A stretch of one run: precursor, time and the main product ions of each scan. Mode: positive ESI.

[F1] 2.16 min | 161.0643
```text
95.022[4.4]
97.067[3.9]
104.029[3.5]
113.036[3.1]
115.004[2.4]
125.061[3.2]
125.104[3.1]
126.044[8.7]
139.052[38.0]
143.052[4.0]
143.075[6.7]
143.997[2.6]
148.059[6.2]
161.064[100.0]
```

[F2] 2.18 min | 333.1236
```text
105.031[11.6]
137.060[27.9]
149.060[100.0]
150.064[9.9]
159.077[5.8]
167.071[35.5]
188.071[20.5]
189.073[3.4]
205.096[10.1]
275.111[13.6]
286.180[3.4]
288.104[3.7]
315.128[3.6]
331.208[20.6]
```

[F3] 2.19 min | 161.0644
```text
97.970[6.2]
105.041[9.2]
108.959[10.0]
115.071[7.5]
118.999[7.4]
126.046[13.5]
138.032[6.8]
139.049[35.5]
143.071[24.9]
144.080[6.3]
145.018[5.6]
147.053[6.8]
148.056[9.5]
161.067[100.0]
```

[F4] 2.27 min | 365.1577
```text
101.056[4.1]
167.071[9.0]
167.162[3.1]
185.083[12.6]
205.090[4.0]
269.088[3.0]
277.100[3.0]
303.119[3.7]
303.190[2.8]
340.042[2.8]
346.149[2.9]
347.170[2.8]
349.259[3.5]
365.157[100.0]
```

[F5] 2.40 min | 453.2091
```text
120.082[3.4]
167.071[2.4]
209.084[2.7]
267.116[2.3]
279.118[2.6]
365.144[3.5]
391.192[3.9]
393.166[2.3]
409.177[13.3]
410.179[3.8]
435.223[2.2]
436.212[3.5]
451.258[3.0]
453.210[100.0]
```

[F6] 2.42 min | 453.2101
```text
167.069[1.8]
182.051[1.7]
207.053[2.0]
215.065[2.2]
227.020[1.6]
241.140[2.8]
251.083[2.6]
267.119[2.5]
267.153[2.2]
409.177[10.9]
412.260[2.4]
438.226[2.0]
451.206[3.2]
453.209[100.0]
```

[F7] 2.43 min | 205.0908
```text
95.050[3.6]
101.060[3.6]
107.048[3.6]
123.080[12.1]
141.094[3.9]
146.057[4.8]
151.072[4.8]
161.064[11.0]
169.090[11.3]
183.077[24.8]
187.096[21.0]
189.049[3.4]
189.113[4.3]
205.091[100.0]
```

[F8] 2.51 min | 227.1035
```text
109.035[4.6]
109.104[4.8]
111.080[4.6]
139.108[4.5]
148.055[4.7]
149.061[5.7]
154.055[6.2]
167.073[6.8]
167.105[5.5]
205.092[25.5]
207.052[5.3]
209.111[4.7]
211.136[10.5]
227.104[100.0]
```

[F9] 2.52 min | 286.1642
```text
115.089[6.0]
121.043[5.7]
161.062[4.8]
163.077[8.6]
172.061[100.0]
173.065[8.3]
174.064[5.7]
195.100[7.9]
196.074[6.3]
211.096[4.2]
213.114[11.4]
240.158[7.0]
240.177[5.6]
286.167[42.4]
```

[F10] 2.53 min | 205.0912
```text
95.085[0.7]
139.052[3.4]
145.046[0.6]
161.063[5.3]
162.064[0.8]
163.027[0.8]
169.083[1.1]
172.045[0.8]
174.066[0.7]
178.072[0.7]
183.079[13.1]
187.096[1.4]
189.046[2.7]
205.091[100.0]
```

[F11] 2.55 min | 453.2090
```text
110.076[1.2]
123.076[1.1]
164.089[1.2]
207.056[2.0]
218.086[1.8]
233.068[3.5]
268.086[1.2]
297.112[1.1]
318.689[1.4]
409.175[12.4]
410.178[1.4]
435.213[2.2]
451.213[3.2]
453.210[100.0]
```

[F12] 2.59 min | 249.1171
```text
107.056[3.6]
133.064[3.4]
158.083[3.9]
186.110[4.9]
189.040[4.6]
201.007[3.4]
207.054[6.2]
213.114[10.9]
218.098[3.5]
227.102[31.6]
231.104[4.2]
233.071[6.2]
240.123[3.3]
249.117[100.0]
```

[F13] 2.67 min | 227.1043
```text
123.081[3.5]
127.074[3.3]
133.099[3.8]
151.113[3.9]
161.066[3.9]
162.068[2.7]
183.078[7.8]
189.043[2.2]
205.093[25.8]
207.053[4.7]
209.127[1.8]
209.156[5.0]
225.062[2.5]
227.105[100.0]
```

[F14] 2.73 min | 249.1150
```text
159.080[2.2]
174.068[2.6]
187.075[4.1]
189.043[2.5]
189.095[2.1]
204.080[4.4]
205.087[4.8]
207.054[1.8]
213.111[4.6]
227.104[16.0]
228.107[2.9]
231.123[5.8]
233.070[4.4]
249.115[100.0]
```

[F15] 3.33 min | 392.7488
```text
89.060[39.0]
102.066[5.5]
133.085[100.0]
177.112[45.7]
195.124[7.5]
199.123[10.8]
221.137[18.7]
239.149[5.1]
262.156[18.1]
265.168[7.3]
283.179[7.1]
384.235[19.0]
384.743[7.5]
391.210[7.0]
```

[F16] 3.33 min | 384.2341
```text
89.059[98.5]
102.067[13.7]
107.071[11.0]
131.070[11.5]
133.086[100.0]
155.097[10.2]
168.102[7.2]
175.094[8.0]
177.113[67.2]
199.123[8.7]
221.137[19.0]
239.149[7.4]
283.173[13.5]
384.237[14.6]
```

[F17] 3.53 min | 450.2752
```text
89.056[53.6]
99.043[37.0]
125.094[33.1]
133.086[100.0]
177.089[28.5]
233.082[29.2]
249.150[30.3]
279.151[31.8]
378.278[32.0]
397.202[26.8]
431.263[37.9]
433.266[30.9]
434.251[27.2]
448.240[31.4]
```

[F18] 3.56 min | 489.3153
```text
87.047[34.7]
89.059[87.2]
133.087[87.6]
147.100[34.9]
159.101[39.3]
177.115[76.2]
219.124[41.5]
327.200[46.7]
455.862[37.3]
471.315[60.7]
480.805[100.0]
481.294[35.3]
483.292[53.9]
487.325[35.7]
```

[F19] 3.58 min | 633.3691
```text
89.061[26.0]
133.085[100.0]
177.112[36.9]
195.120[15.3]
199.094[19.5]
239.154[16.5]
277.128[13.8]
280.148[16.1]
338.185[13.4]
351.183[13.4]
351.216[17.7]
371.228[16.9]
419.240[15.1]
481.266[17.2]
```

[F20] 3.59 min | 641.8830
```text
133.086[100.0]
177.111[97.7]
221.138[31.8]
239.149[33.5]
256.176[31.5]
261.132[54.5]
351.215[45.5]
393.205[33.2]
417.153[59.1]
437.241[54.3]
589.341[48.3]
633.371[36.9]
633.852[33.5]
641.876[78.9]
```

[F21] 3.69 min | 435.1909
```text
107.050[6.0]
177.129[3.3]
181.051[6.9]
245.140[3.8]
249.148[4.4]
375.235[12.3]
376.243[3.2]
417.181[9.6]
417.217[4.1]
417.253[5.4]
418.186[3.5]
433.185[3.2]
433.239[100.0]
435.190[31.1]
```

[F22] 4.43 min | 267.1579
```text
123.079[10.8]
123.116[10.2]
137.093[9.7]
137.132[12.0]
151.113[11.0]
179.106[7.7]
201.035[7.3]
223.133[9.3]
231.170[7.9]
249.152[18.0]
250.150[7.6]
251.173[8.4]
255.113[7.3]
267.158[100.0]
```

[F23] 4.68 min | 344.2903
```text
105.036[15.4]
163.076[31.5]
211.135[17.7]
226.217[100.0]
227.220[10.7]
270.244[18.4]
284.223[16.3]
287.271[42.4]
307.190[9.3]
309.204[13.2]
326.285[49.4]
327.208[13.6]
327.283[12.8]
344.290[50.5]
```

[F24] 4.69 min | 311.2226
```text
99.042[56.0]
135.078[43.5]
151.111[51.8]
163.112[46.8]
175.102[40.5]
193.132[42.9]
223.170[41.6]
275.156[45.1]
275.200[53.8]
277.183[99.7]
291.199[65.7]
293.208[100.0]
309.168[60.6]
311.225[77.8]
```

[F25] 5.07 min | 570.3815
```text
131.070[97.7]
183.108[20.0]
189.112[22.4]
211.093[26.0]
227.130[21.0]
245.139[31.6]
283.180[29.2]
535.353[20.3]
537.331[22.7]
553.338[23.1]
567.307[57.7]
567.346[22.7]
568.325[27.9]
570.386[100.0]
```

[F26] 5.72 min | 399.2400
```text
89.058[3.8]
109.100[4.8]
133.087[11.4]
151.096[47.1]
169.192[3.4]
191.182[3.9]
199.168[3.2]
219.094[3.7]
231.059[4.2]
305.271[3.8]
319.222[5.1]
319.284[100.0]
320.289[42.7]
381.161[6.0]
```

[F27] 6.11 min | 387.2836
```text
108.083[8.4]
115.077[11.8]
117.091[66.9]
118.097[9.3]
175.133[50.3]
233.175[14.7]
269.246[100.0]
270.246[19.0]
289.267[10.2]
327.079[59.4]
328.083[15.5]
369.169[10.6]
385.248[8.7]
385.288[15.9]
```

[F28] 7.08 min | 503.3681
```text
99.080[6.7]
101.096[6.7]
115.075[6.0]
117.091[61.5]
118.095[4.3]
146.113[3.6]
157.123[6.0]
175.132[48.1]
204.153[3.3]
233.175[29.8]
291.216[8.7]
309.225[3.5]
367.272[3.3]
501.376[100.0]
```

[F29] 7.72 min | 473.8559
```text
81.031[11.1]
99.080[44.4]
115.076[21.9]
117.091[50.2]
157.122[100.0]
158.126[8.3]
175.134[39.8]
215.165[27.6]
233.176[35.9]
291.216[17.8]
349.258[10.5]
375.346[20.2]
397.329[17.0]
471.366[15.1]
```

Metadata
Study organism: Homo sapiens
Acquired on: maXis
Study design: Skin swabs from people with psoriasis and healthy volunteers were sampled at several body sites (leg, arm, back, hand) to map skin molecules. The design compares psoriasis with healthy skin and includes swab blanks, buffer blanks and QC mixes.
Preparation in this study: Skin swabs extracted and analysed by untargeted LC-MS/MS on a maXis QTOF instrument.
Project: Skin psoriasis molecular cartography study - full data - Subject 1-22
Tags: Skin, Psoriasis
Repository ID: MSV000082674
